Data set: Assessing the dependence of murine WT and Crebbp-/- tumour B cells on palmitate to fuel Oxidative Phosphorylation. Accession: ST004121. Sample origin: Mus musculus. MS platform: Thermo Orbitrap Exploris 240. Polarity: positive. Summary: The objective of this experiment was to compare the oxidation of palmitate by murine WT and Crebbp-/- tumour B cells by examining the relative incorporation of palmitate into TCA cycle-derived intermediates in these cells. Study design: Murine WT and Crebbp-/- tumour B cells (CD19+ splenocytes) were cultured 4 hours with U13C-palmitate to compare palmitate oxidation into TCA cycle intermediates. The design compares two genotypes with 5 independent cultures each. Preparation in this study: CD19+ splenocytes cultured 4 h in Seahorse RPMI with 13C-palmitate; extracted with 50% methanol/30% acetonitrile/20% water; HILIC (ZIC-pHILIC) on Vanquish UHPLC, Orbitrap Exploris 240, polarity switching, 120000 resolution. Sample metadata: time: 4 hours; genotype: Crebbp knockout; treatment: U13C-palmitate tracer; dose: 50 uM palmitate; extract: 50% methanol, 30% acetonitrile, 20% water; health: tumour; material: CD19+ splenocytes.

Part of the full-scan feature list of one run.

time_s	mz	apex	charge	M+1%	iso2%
373	112.087	3.1e6	1	7	-
374	104.071	2.5e6	-	-	-
375	95.061	2.1e6	-	-	-
376	171.113	4.5e6	-	-	-
376	423.183	3.5e6	1	16	9
376	194.085	1.6e6	-	-	-
377	445.165	1.9e6	-	-	-
379	100.076	5.3e6	-	-	-
381	100.076	5.1e6	-	-	-
385	100.076	5.7e6	-	-	-
385	182.081	4.2e6	1	9	1
385	122.081	2.3e6	1	5	-
391	162.112	9.9e7	1	0	1
391	163.116	7.8e6	1	3	1
393	163.116	6.8e6	1	10	-
396	160.133	1.6e7	1	0	1
396	161.137	1.5e6	1	5	-
397	179.041	1.5e6	-	-	-
398	177.043	1.6e6	-	-	-
399	713.067	1.0e7	1	8	79
399	711.070	8.5e6	1	9	2
399	709.073	4.6e6	1	7	-
399	338.050	2.1e6	-	-	-
399	340.047	1.8e6	-	-	-
400	717.061	4.8e6	1	6	43
401	179.041	1.5e6	-	-	-
407	194.118	1.7e6	-	-	-
407	104.071	2.8e6	-	-	-
407	95.061	1.8e6	-	-	-
409	100.076	5.4e6	-	-	-
410	234.077	3.8e6	-	-	-
410	194.118	1.7e6	-	-	-
411	95.061	1.9e6	-	-	-
415	234.077	5.2e6	-	-	-
415	100.076	5.2e6	-	-	-
415	95.061	2.1e6	-	-	-
416	214.091	4.6e6	1	8	-
416	194.118	1.9e6	-	-	-
416	162.112	1.6e6	-	-	-
417	212.095	9.5e7	-	-	-
417	100.076	5.1e6	-	-	-
419	234.077	6.7e6	-	-	-
420	100.076	5.5e6	-	-	-
421	104.071	4.8e6	-	-	-
421	112.087	3.2e6	-	-	-
421	315.159	1.6e6	1	12	-
422	100.076	5.3e6	-	-	-
425	212.095	1.0e8	-	-	-
425	214.091	4.6e6	-	-	-
425	194.118	2.1e6	-	-	-
426	234.077	7.3e6	-	-	-
428	100.076	4.8e6	-	-	-
429	104.071	4.8e6	-	-	-
431	445.165	5.4e6	1	14	2
432	120.066	7.4e6	1	4	1
433	212.095	1.0e8	-	-	-
433	234.077	9.1e6	1	8	-
433	423.183	4.3e6	-	-	-
433	95.061	2.3e6	1	6	-
434	112.087	3.2e6	-	-	-
437	234.077	8.5e6	1	8	5
437	146.118	1.6e6	1	10	-
439	104.071	4.6e6	-	-	-
441	132.066	9.3e6	1	14	-
441	104.071	4.8e6	-	-	-
441	171.113	4.1e6	-	-	-
441	95.061	2.2e6	-	-	-
442	126.022	6.1e6	-	-	-
442	194.118	1.9e6	-	-	-
445	132.066	4.5e7	1	6	1
445	343.153	8.7e6	1	13	4
446	212.095	1.1e8	-	-	-
446	126.022	1.7e7	1	2	5
446	251.037	2.6e6	1	5	9
446	194.085	1.5e6	-	-	-
447	214.091	5.1e6	1	7	-
447	90.055	4.2e6	-	-	-
448	132.066	4.5e7	1	6	1
448	132.076	1.6e7	-	-	-
448	100.076	5.3e6	-	-	-
449	90.055	1.1e7	1	10	2
449	258.110	9.0e6	1	8	1
449	194.085	1.6e6	-	-	-
450	132.076	5.5e7	-	-	-
451	156.077	1.8e6	-	-	-
452	100.076	5.2e6	-	-	-
453	132.077	6.9e7	1	0	-
453	90.055	1.2e7	1	9	6
453	133.080	3.3e6	1	1	-
455	234.077	5.7e6	-	-	-
455	194.118	1.6e6	-	-	-
456	100.076	5.3e6	-	-	-
460	234.077	6.9e6	1	8	4
460	156.077	2.7e6	1	8	-
462	445.165	3.8e6	1	14	8
465	130.050	1.2e7	1	7	-
465	169.058	2.1e6	-	-	-
468	131.053	1.8e6	1	7	-
469	194.118	2.1e6	-	-	-
469	194.085	1.9e6	-	-	-
469	147.076	1.4e8	1	6	1
469	130.050	3.3e7	1	5	1
469	358.164	9.4e6	1	12	5
469	84.045	4.3e6	1	4	-
470	169.058	4.7e6	1	7	-
470	101.071	1.6e6	1	6	-
472	133.061	6.7e6	-	-	-
473	194.118	1.7e6	-	-	-
476	104.071	4.5e6	-	-	-
476	112.087	3.1e6	-	-	-
476	95.061	2.2e6	-	-	-
476	156.077	2.2e6	-	-	-
478	100.076	5.0e6	-	-	-
478	559.158	3.9e6	1	20	4
479	348.070	6.3e6	1	13	2
480	104.071	1.2e7	-	-	-
480	86.060	2.1e6	1	10	-
481	90.055	1.8e6	1	4	-
483	87.044	3.2e6	1	7	10
484	104.071	2.1e7	1	8	10
484	315.159	2.9e6	1	14	11
484	86.060	2.8e6	1	7	9
485	171.113	3.3e6	-	-	-
486	212.095	8.2e7	-	-	-
486	308.091	1.6e7	1	11	6
487	519.179	2.7e6	1	19	9
488	100.076	5.4e6	-	-	-
488	330.073	2.4e6	1	12	7
489	150.067	1.1e7	1	11	-
490	151.070	5.9e6	-	-	-
490	153.077	1.9e6	1	3	-
491	95.061	2.1e6	-	-	-
491	150.067	1.8e7	-	-	-
491	106.050	2.1e6	1	5	-
492	212.095	1.3e8	1	8	5
492	151.071	7.9e6	1	2	27
492	152.074	5.4e6	-	-	-
492	234.077	4.3e6	-	-	-
492	84.045	1.5e6	-	-	-
492	359.148	1.5e6	1	29	5
493	148.060	4.2e7	-	-	-
493	149.064	8.5e6	1	5	2
493	130.050	4.6e6	1	18	-
493	194.085	1.9e6	1	8	6
493	132.057	1.7e6	-	-	-
496	234.077	4.4e6	-	-	-
496	104.071	3.8e6	-	-	-
496	112.087	2.9e6	-	-	-
496	212.100	1.5e6	-	-	-
497	194.085	1.6e6	-	-	-
497	147.077	1.6e6	-	-	-
498	423.183	3.0e6	1	18	9
498	206.055	2.2e6	-	-	-
501	206.055	3.3e6	1	6	-
503	184.073	4.6e8	1	6	1
503	367.140	6.3e7	1	12	2
503	578.228	4.3e6	1	19	3
503	550.206	2.2e6	1	18	-
503	389.122	1.9e6	1	11	-
503	427.106	4.6e6	1	13	4
503	202.078	2.3e6	-	-	-
505	395.161	2.2e7	1	14	5
505	206.055	3.4e6	-	-	-
505	194.085	1.5e6	-	-	-
506	104.071	1.6e6	-	-	-
507	185.077	1.3e7	-	-	-
507	262.051	8.1e6	1	6	3
507	135.048	1.7e6	-	-	-
508	134.045	7.1e6	-	-	-
508	136.052	2.7e6	-	-	-
511	100.076	5.5e6	-	-	-
513	185.077	4.3e6	-	-	-
514	104.071	3.1e6	-	-	-
514	112.087	3.0e6	-	-	-
514	95.061	2.1e6	-	-	-
515	234.077	4.7e6	-	-	-
518	100.076	5.2e6	-	-	-
518	104.071	3.4e6	-	-	-
518	95.061	1.9e6	-	-	-
523	234.077	6.5e6	-	-	-
523	445.165	2.9e6	1	14	2
524	214.091	2.6e6	-	-	-
525	95.061	1.9e6	-	-	-
526	112.087	2.9e6	-	-	-
528	399.145	2.9e6	1	17	-
529	95.061	2.1e6	-	-	-
530	104.071	3.4e6	-	-	-
534	214.091	2.6e6	-	-	-
537	234.108	4.3e6	1	11	2
540	445.196	1.5e6	1	20	5
542	142.026	6.5e6	-	-	-
543	95.061	2.0e6	-	-	-
544	212.095	8.9e7	-	-	-
544	142.026	7.5e6	1	2	-
544	283.046	4.7e6	1	5	1
544	214.091	4.1e6	-	-	-
544	353.114	3.9e6	1	11	4
544	424.065	2.4e6	1	7	3
545	100.076	5.5e6	-	-	-
547	171.113	2.9e6	-	-	-
550	428.037	3.8e6	1	12	-
555	416.861	1.8e6	1	5	4
559	100.076	5.5e6	-	-	-
567	212.095	5.1e7	-	-	-
568	100.076	5.4e6	-	-	-
569	112.087	2.5e6	-	-	-
569	214.091	2.4e6	1	8	-
569	95.061	1.8e6	-	-	-
576	212.095	5.3e7	-	-	-
576	100.076	5.7e6	-	-	-
576	95.061	1.6e6	-	-	-
579	100.076	5.3e6	-	-	-
583	212.095	7.6e7	-	-	-
583	171.113	3.7e6	-	-	-
583	214.091	3.4e6	1	7	-
583	194.118	1.9e6	-	-	-
583	184.073	1.6e6	-	-	-
594	95.061	2.2e6	-	-	-
594	112.087	3.2e6	-	-	-
594	194.118	1.6e6	-	-	-
598	212.095	5.7e7	-	-	-
600	95.061	1.8e6	-	-	-
601	508.003	2.0e6	1	13	-
609	95.061	1.8e6	-	-	-
610	171.113	2.7e6	-	-	-
611	214.091	2.7e6	-	-	-
614	95.061	1.8e6	-	-	-
617	100.076	5.4e6	-	-	-
620	212.095	5.5e7	-	-	-
627	212.095	5.5e7	-	-	-
629	95.061	1.8e6	-	-	-
634	112.087	2.6e6	-	-	-
634	95.061	1.8e6	-	-	-
636	212.095	5.9e7	-	-	-
636	214.091	2.7e6	1	9	-
636	171.113	2.6e6	-	-	-
641	100.076	5.8e6	-	-	-
641	104.071	2.4e6	-	-	-
643	95.061	1.8e6	-	-	-
644	234.077	2.0e6	-	-	-
645	112.087	2.6e6	-	-	-
647	100.076	5.5e6	-	-	-
651	212.095	5.1e7	-	-	-
653	100.076	5.8e6	-	-	-
655	100.076	5.9e6	-	-	-
660	212.095	6.1e7	-	-	-
660	171.113	3.1e6	-	-	-
660	214.091	2.9e6	-	-	-
660	95.061	2.0e6	-	-	-
666	112.087	3.0e6	-	-	-
666	95.061	2.0e6	-	-	-
671	234.077	2.5e6	-	-	-
677	212.095	5.0e7	-	-	-
677	234.077	2.8e6	-	-	-
678	95.061	1.7e6	-	-	-
682	95.061	1.8e6	-	-	-
687	112.087	2.8e6	-	-	-
687	95.061	2.0e6	-	-	-
688	234.077	2.7e6	-	-	-
693	234.077	2.9e6	-	-	-
695	112.087	2.5e6	-	-	-
697	100.076	5.7e6	-	-	-
698	212.095	5.9e7	-	-	-
698	171.113	2.8e6	-	-	-
698	112.087	2.8e6	-	-	-
698	214.091	2.7e6	-	-	-
698	95.061	2.0e6	-	-	-
701	234.077	3.0e6	-	-	-
702	104.071	2.2e6	-	-	-
703	100.076	5.9e6	-	-	-
709	234.077	3.3e6	-	-	-
712	95.061	1.9e6	-	-	-
713	212.095	5.1e7	-	-	-
713	112.087	2.8e6	-	-	-
713	214.091	2.4e6	-	-	-
713	104.071	2.3e6	-	-	-
714	100.076	6.1e6	-	-	-
717	100.076	5.8e6	-	-	-
722	100.076	5.7e6	-	-	-
726	234.077	3.6e6	-	-	-
727	112.087	2.6e6	-	-	-
728	95.061	1.8e6	-	-	-
730	214.091	2.5e6	-	-	-
734	234.077	3.7e6	-	-	-
740	100.076	5.9e6	-	-	-
741	212.095	6.4e7	-	-	-
741	214.091	3.0e6	1	8	-
741	95.061	2.2e6	-	-	-
741	104.071	2.1e6	-	-	-
741	194.118	1.6e6	-	-	-
743	175.119	3.6e6	-	-	-
746	212.095	5.3e7	-	-	-
747	175.119	1.9e7	-	-	-
748	100.076	6.3e6	-	-	-
752	112.087	2.8e6	-	-	-
753	176.122	3.3e6	1	3	-
753	104.071	1.6e6	-	-	-
755	175.119	5.2e7	1	0	-
755	386.207	6.0e6	1	13	4
756	100.076	6.4e6	-	-	-
760	212.095	5.6e7	-	-	-
760	100.076	6.1e6	-	-	-
760	171.113	2.7e6	-	-	-
766	212.095	4.9e7	-	-	-
766	234.077	3.5e6	-	-	-
766	104.071	1.9e6	-	-	-
766	95.061	1.8e6	-	-	-
772	212.095	5.3e7	-	-	-
772	171.113	2.6e6	-	-	-
772	95.061	2.0e6	-	-	-
777	171.113	2.3e6	-	-	-
778	234.077	3.9e6	-	-	-
787	100.076	5.6e6	-	-	-
787	95.061	1.8e6	-	-	-
788	112.087	2.6e6	-	-	-
790	100.076	5.8e6	-	-	-
794	234.077	4.2e6	-	-	-
795	212.095	5.1e7	-	-	-
795	171.113	2.5e6	-	-	-
796	95.061	1.8e6	-	-	-
804	95.061	1.8e6	-	-	-
806	100.076	5.7e6	-	-	-
808	100.076	6.0e6	-	-	-
808	234.077	4.2e6	-	-	-
810	112.087	2.5e6	-	-	-
811	212.095	4.9e7	-	-	-
811	214.091	2.3e6	-	-	-
812	100.076	6.1e6	-	-	-
814	171.113	2.3e6	-	-	-
815	212.095	4.9e7	-	-	-
817	100.076	5.8e6	-	-	-
826	112.087	2.6e6	-	-	-
826	95.061	1.8e6	-	-	-
834	212.095	5.3e7	-	-	-
834	214.091	2.5e6	-	-	-
834	171.113	2.4e6	-	-	-
838	95.061	1.7e6	-	-	-
842	100.076	6.1e6	-	-	-
842	95.061	1.8e6	-	-	-
842	234.077	4.6e6	-	-	-
847	212.095	4.7e7	-	-	-
853	100.076	6.0e6	-	-	-
854	234.077	4.5e6	-	-	-
859	212.095	4.8e7	-	-	-
859	100.076	6.3e6	-	-	-
863	234.077	4.7e6	-	-	-
865	112.087	2.4e6	-	-	-
866	212.095	4.6e7	-	-	-
867	100.076	6.1e6	-	-	-
867	214.091	2.3e6	1	1	-
879	100.076	6.1e6	-	-	-
879	95.061	1.8e6	-	-	-
882	234.077	5.4e6	-	-	-
886	100.076	5.9e6	-	-	-
886	234.077	5.1e6	1	8	5
886	112.087	2.8e6	-	-	-
887	214.091	2.1e6	-	-	-
887	95.061	1.9e6	-	-	-
890	100.076	5.8e6	-	-	-
899	100.076	6.2e6	-	-	-
899	112.087	2.4e6	-	-	-
900	128.954	6.2e6	-	-	-
911	464.883	5.0e6	1	7	3
911	632.848	4.7e6	1	10	5
911	570.847	4.6e6	1	8	4
911	252.928	4.1e6	1	3	3
911	800.813	3.0e6	1	11	6
911	694.848	2.5e6	1	10	-
911	738.812	2.0e6	-	-	-
911	202.078	2.0e6	1	19	-
911	112.087	1.7e6	-	-	-
911	778.831	1.7e6	1	15	8
911	884.795	1.5e6	-	-	-
912	128.954	8.4e7	1	1	1
912	234.918	7.0e7	1	2	1
912	274.910	4.7e7	1	3	2
912	168.946	3.7e7	1	1	-
912	340.882	2.3e7	1	3	2
912	318.900	1.6e7	1	4	2
912	380.875	1.0e7	1	4	2
912	402.883	9.1e6	1	5	3
912	424.865	7.9e6	1	5	-
912	526.884	6.4e6	1	8	4
912	486.865	6.3e6	1	7	3
912	296.918	5.7e6	1	5	3
912	380.901	4.9e6	1	5	4
912	548.866	4.8e6	1	9	5
912	716.830	3.8e6	1	12	5
912	654.830	3.5e6	1	8	4
912	508.847	3.0e6	1	7	4
912	592.829	2.4e6	1	9	5
912	676.812	2.1e6	1	12	5
912	530.829	1.8e6	1	5	3
912	614.811	1.5e6	1	8	-
913	446.847	7.2e6	1	6	3
913	208.939	4.1e6	-	-	-
913	486.839	2.9e6	1	7	-
913	610.866	2.3e6	1	9	6
913	552.811	2.2e6	1	8	5
913	358.893	1.9e6	1	6	-
